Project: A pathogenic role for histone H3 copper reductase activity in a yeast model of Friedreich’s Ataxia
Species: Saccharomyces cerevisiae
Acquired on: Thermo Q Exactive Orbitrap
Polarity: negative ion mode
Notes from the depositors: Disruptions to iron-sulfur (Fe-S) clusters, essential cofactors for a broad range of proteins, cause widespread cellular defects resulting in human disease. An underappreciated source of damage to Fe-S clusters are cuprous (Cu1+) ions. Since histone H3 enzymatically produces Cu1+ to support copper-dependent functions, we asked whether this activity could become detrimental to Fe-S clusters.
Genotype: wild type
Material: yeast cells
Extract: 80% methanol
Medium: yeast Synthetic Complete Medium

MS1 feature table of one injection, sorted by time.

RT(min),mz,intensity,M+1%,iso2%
7.48,73.903,2.3e5,-,-
7.48,72.992,2.0e5,-,-
7.48,99.007,1.8e5,-,-
7.48,375.187,1.6e5,-,-
7.48,416.177,1.0e5,-,-
7.52,356.149,9.1e5,23,-
7.52,361.183,6.1e5,-,-
7.52,148.068,3.0e5,-,-
7.52,489.131,2.5e5,-,-
7.52,81.281,2.4e5,-,-
7.57,145.111,5.4e5,-,-
7.57,78.956,4.0e5,-,-
7.57,75.007,3.8e5,-,-
7.57,97.039,3.1e5,-,-
7.57,472.581,3.0e5,-,-
7.57,107.024,2.7e5,-,-
7.57,325.064,2.5e5,-,-
7.57,142.037,1.5e5,-,-
7.57,73.679,1.5e5,-,-
7.57,127.034,1.2e5,-,-
7.57,103.039,1.2e5,-,-
7.57,110.023,1.1e5,-,-
7.62,145.075,1.2e6,-,-
7.62,487.177,6.8e5,23,-
7.62,131.028,6.6e5,-,-
7.62,131.005,4.8e5,-,-
7.62,752.132,3.7e5,91,-
7.62,286.115,3.0e5,-,-
7.62,82.028,2.9e5,-,-
7.62,131.082,2.3e5,-,-
7.62,818.173,2.0e5,-,-
7.62,333.177,1.9e5,-,-
7.62,407.166,1.7e5,-,-
7.62,84.044,1.7e5,-,-
7.62,342.133,1.6e5,-,-
7.66,109.039,1.1e6,-,-
7.66,237.061,9.4e5,-,-
7.66,501.124,9.1e5,-,-
7.66,101.071,8.3e5,-,-
7.66,131.062,7.5e5,-,-
7.66,98.023,6.5e5,-,-
7.66,78.957,5.7e5,-,-
7.66,131.085,5.5e5,-,-
7.66,131.023,4.1e5,-,-
7.66,86.514,3.9e5,-,-
7.66,254.697,3.2e5,-,-
7.66,292.127,2.3e5,-,-
7.66,542.056,2.1e5,-,-
7.66,77.014,1.8e5,-,-
7.66,77.013,1.3e5,-,-
7.66,307.033,1.2e5,-,-
7.71,95.024,1.4e6,-,-
7.71,302.146,1.2e6,-,-
7.71,350.102,1.2e6,14,-
7.71,161.055,9.2e5,-,-
7.71,662.601,7.9e5,-,-
7.71,145.073,7.6e5,-,-
7.71,131.061,7.2e5,-,-
7.71,89.798,6.6e5,-,-
7.71,346.124,5.5e5,-,-
7.71,735.135,4.0e5,51,-
7.71,145.200,3.9e5,-,-
7.71,288.119,3.8e5,-,-
7.71,346.144,2.9e5,-,-
7.71,89.797,2.5e5,-,-
7.71,319.161,2.5e5,-,-
7.71,128.047,1.9e5,-,-
7.71,127.066,1.9e5,-,-
7.71,224.067,1.8e5,-,-
7.71,688.169,1.8e5,-,-
7.71,126.018,9.6e4,-,-
7.76,145.035,1.4e6,-,-
7.76,165.018,1.2e6,-,-
7.76,111.018,1.1e6,-,-
7.76,309.109,1.0e6,19,-
7.76,242.150,1.0e6,-,-
7.76,407.123,8.3e5,-,-
7.76,160.042,6.1e5,-,-
7.76,204.032,5.6e5,-,-
7.76,167.042,4.5e5,-,-
7.76,714.103,4.2e5,-,-
7.76,266.087,3.8e5,-,-
7.76,393.150,2.7e5,-,-
7.76,440.177,2.7e5,-,-
7.76,193.016,2.2e5,-,-
7.76,78.955,2.2e5,-,-
7.76,198.999,2.0e5,-,-
7.76,313.059,1.8e5,-,-
7.76,993.653,1.5e5,-,-
7.76,127.995,1.4e5,-,-
7.76,714.605,1.3e5,-,-
7.81,478.108,1.3e6,11,-
7.81,231.043,9.2e5,-,-
7.81,215.066,8.2e5,-,-
7.81,132.042,8.0e5,-,-
7.81,250.052,7.3e5,-,-
7.81,131.049,6.8e5,-,-
7.81,817.170,6.2e5,-,-
7.81,131.029,6.1e5,-,-
7.81,270.156,5.4e5,-,-
7.81,120.011,4.6e5,-,-
7.81,131.051,4.5e5,-,-
7.81,263.099,4.2e5,-,-
7.81,131.055,3.2e5,-,-
7.81,257.077,3.2e5,-,-
7.81,259.140,2.8e5,-,-
7.81,835.631,2.4e5,98,-
7.81,280.049,2.3e5,-,-
7.81,473.161,1.8e5,-,-
7.81,127.087,1.3e5,-,-
7.85,205.034,1.2e6,-,-
7.85,386.113,8.9e5,-,-
7.85,202.118,5.7e5,-,-
7.85,73.567,5.2e5,-,-
7.85,100.039,4.8e5,-,-
7.85,131.025,4.5e5,-,-
7.85,249.013,4.2e5,-,-
7.85,259.056,4.0e5,-,-
7.85,73.679,3.9e5,-,-
7.85,245.077,2.0e5,-,-
7.85,277.049,1.7e5,-,-
7.90,247.039,5.3e5,-,-
7.90,341.108,4.7e5,-,-
7.90,250.039,4.6e5,-,-
7.90,201.059,2.7e5,-,-
7.94,438.117,8.0e5,-,-
7.94,335.064,3.7e5,-,-
7.99,328.058,6.1e5,-,-
7.99,179.045,5.7e5,-,-
7.99,197.055,5.2e5,-,-
7.99,188.044,4.6e5,-,-
7.99,153.032,3.6e5,-,-
7.99,417.963,3.0e5,-,-
7.99,80.964,2.4e5,-,-
7.99,582.171,1.7e5,-,-
8.03,153.531,1.4e6,-,-
8.03,129.539,1.4e6,-,-
8.03,135.539,1.2e6,-,-
8.03,288.066,1.2e6,-,-
8.03,143.044,9.3e5,-,-
8.03,189.052,7.4e5,-,-
8.03,104.022,7.1e5,-,-
8.03,126.055,6.6e5,-,-
8.03,260.023,6.4e5,-,-
8.03,166.531,3.3e5,-,-
8.03,105.031,2.8e5,-,-
8.03,274.104,2.7e5,-,-
8.08,306.104,1.5e6,-,-
8.08,72.008,1.3e6,-,-
8.08,306.026,1.2e6,-,-
8.08,306.120,1.1e6,-,-
8.08,291.082,1.1e6,-,-
8.08,521.130,9.7e5,-,-
8.08,187.985,6.4e5,-,-
8.08,164.070,5.7e5,-,-
8.08,254.078,5.4e5,-,-
8.08,295.093,5.4e5,-,-
8.13,306.151,1.4e6,-,-
8.13,306.041,1.4e6,-,-
8.13,102.018,3.5e5,-,-
8.17,423.029,1.1e6,-,-
8.17,725.151,1.0e6,-,-
8.17,306.146,9.5e5,-,-
8.17,146.185,9.2e5,-,-
8.17,360.069,8.0e5,-,-
8.17,809.153,4.4e5,-,-
8.17,102.042,4.2e5,-,-
8.22,306.001,1.1e6,-,-
8.22,570.081,9.1e5,-,-
8.22,357.133,6.7e5,-,-
8.22,128.014,6.4e5,-,-
8.22,421.204,5.8e5,-,-
8.22,102.066,5.3e5,-,-
8.22,128.072,4.6e5,-,-
8.22,127.995,4.0e5,-,-
8.22,85.028,2.3e5,-,-
8.27,274.151,1.0e6,-,-
8.32,129.018,1.1e6,-,-
8.32,128.018,9.9e5,-,-
8.32,128.038,9.2e5,-,-
8.32,127.996,7.1e5,-,-
8.32,96.008,5.5e5,-,-
8.36,401.014,1.4e6,-,-
8.36,246.145,1.4e6,-,-
8.36,223.027,1.2e6,-,-
8.36,136.039,1.2e6,-,-
8.36,468.128,1.1e6,-,-
8.36,222.043,7.6e5,-,-
8.36,142.049,7.5e5,-,-
8.36,128.020,6.6e5,-,-
8.36,129.031,5.9e5,-,-
8.36,91.264,3.3e5,-,-
8.41,301.064,5.8e5,-,-
8.41,301.052,3.7e5,-,-
8.46,132.005,1.0e6,-,-
8.46,245.032,9.1e5,-,-
8.46,160.060,5.4e5,-,-
8.46,218.066,5.3e5,-,-
8.46,201.050,3.4e5,-,-
8.46,187.107,2.9e5,-,-
